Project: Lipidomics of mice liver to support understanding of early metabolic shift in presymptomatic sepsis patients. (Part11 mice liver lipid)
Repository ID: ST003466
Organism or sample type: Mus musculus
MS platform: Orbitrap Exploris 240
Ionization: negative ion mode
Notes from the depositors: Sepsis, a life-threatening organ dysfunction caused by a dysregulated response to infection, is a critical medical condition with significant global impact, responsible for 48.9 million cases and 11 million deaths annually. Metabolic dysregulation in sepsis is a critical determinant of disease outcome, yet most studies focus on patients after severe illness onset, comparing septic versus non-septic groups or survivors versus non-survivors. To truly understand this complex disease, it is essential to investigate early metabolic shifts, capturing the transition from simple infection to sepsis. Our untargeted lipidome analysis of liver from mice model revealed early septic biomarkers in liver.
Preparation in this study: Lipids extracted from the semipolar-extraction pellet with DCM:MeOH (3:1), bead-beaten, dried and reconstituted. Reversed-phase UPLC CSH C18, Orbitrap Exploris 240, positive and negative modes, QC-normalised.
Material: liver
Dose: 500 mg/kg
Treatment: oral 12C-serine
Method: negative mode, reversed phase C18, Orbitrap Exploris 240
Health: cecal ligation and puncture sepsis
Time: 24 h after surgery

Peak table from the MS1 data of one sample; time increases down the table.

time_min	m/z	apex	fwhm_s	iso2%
8.31	636.482	2.6e5	9	-
8.31	558.466	1.6e5	9	36
8.31	608.331	8.8e4	82	-
8.31	274.960	8.2e4	45	-
8.32	568.494	3.1e5	9	-
8.32	899.565	2.2e5	9	-
8.32	585.484	1.2e5	9	-
8.34	223.840	6.7e4	42	-
8.37	348.984	7.2e4	21	-
8.39	812.544	2.4e5	9	18
8.39	494.106	1.2e5	43	-
8.40	745.468	6.4e4	9	-
8.41	922.492	1.1e5	11	31
8.41	748.309	1.0e5	9	86
8.41	844.512	9.7e4	6	-
8.41	908.562	9.5e4	11	-
8.41	749.441	9.0e4	9	-
8.41	543.224	7.9e4	23	-
8.41	885.449	7.1e4	11	-
8.41	970.482	6.8e4	16	-
8.41	879.594	6.5e4	14	-
8.42	816.576	4.0e5	13	-
8.42	1006.455	2.3e5	12	-
8.42	836.541	1.3e5	10	-
8.42	1482.054	1.2e5	8	48
8.42	800.481	1.1e5	11	-
8.42	892.472	1.0e5	11	-
8.42	944.422	7.9e4	10	-
8.42	999.436	7.2e4	11	-
8.42	922.442	6.7e4	11	-
8.42	803.518	6.7e4	9	-
8.42	1204.401	6.6e4	11	-
8.43	838.491	2.4e5	11	18
8.43	902.496	1.7e5	11	15
8.43	1068.426	1.5e5	12	31
8.43	874.504	1.4e5	10	-
8.43	504.135	1.4e5	22	-
8.43	1074.444	1.2e5	10	-
8.43	1136.414	9.0e4	11	-
8.43	1022.429	6.8e4	12	-
8.45	1000.439	1.8e5	11	23
8.45	824.484	1.7e5	11	-
8.45	825.497	1.6e5	11	-
8.45	854.512	1.3e5	12	34
8.45	308.908	1.1e5	45	-
8.46	922.577	1.1e5	14	-
8.46	954.441	8.1e4	13	59
8.47	860.470	1.6e5	11	-
8.47	944.485	1.2e5	12	-
8.47	928.438	1.1e5	11	-
8.47	263.889	9.0e4	43	-
8.49	772.528	3.6e5	12	20
8.49	492.109	1.2e5	41	-
8.49	246.965	6.6e4	44	-
8.50	221.842	3.5e5	44	-
8.50	215.868	2.3e5	43	-
8.50	321.904	8.2e4	43	-
8.51	255.822	1.6e5	40	-
8.53	257.819	1.5e5	40	-
8.55	866.591	7.1e4	11	-
8.59	434.872	1.2e5	43	-
8.60	242.943	3.8e5	45	-
8.61	440.889	2.3e5	42	-
8.62	812.581	2.5e5	11	-
8.64	207.837	2.5e5	39	-
8.65	212.911	8.4e4	42	-
8.67	832.511	2.9e5	14	-
8.67	310.931	1.8e5	41	-
8.67	570.847	1.1e5	39	-
8.67	748.528	6.9e4	10	-
8.68	894.481	1.9e5	15	-
8.68	878.591	1.4e5	11	-
8.68	752.523	1.3e5	11	-
8.68	962.468	1.2e5	13	25
8.68	900.497	9.8e4	14	-
8.69	288.936	2.3e5	69	-
8.69	508.876	1.4e5	30	-
8.69	209.834	8.4e4	41	-
8.69	862.491	6.4e4	9	-
8.70	205.840	2.4e5	40	-
8.72	753.526	7.4e4	9	-
8.73	576.863	8.9e4	30	-
8.75	248.900	1.1e5	47	-
8.76	372.901	1.8e5	67	-
8.76	884.562	1.3e5	11	15
8.76	709.551	8.7e4	9	-
8.77	294.885	1.1e5	42	-
8.78	638.834	7.8e4	28	-
8.79	502.859	1.1e5	45	-
8.80	378.918	1.7e5	31	-
8.80	913.581	1.3e5	9	18
8.82	838.596	2.5e5	12	13
8.82	946.533	8.3e4	9	-
8.83	809.513	9.0e4	13	-
8.85	742.530	2.0e5	13	-
8.85	938.468	7.9e4	11	-
8.86	876.496	7.0e4	11	-
8.86	702.506	6.8e4	11	-
8.88	774.325	1.5e5	7	96
8.89	784.354	7.7e4	7	64
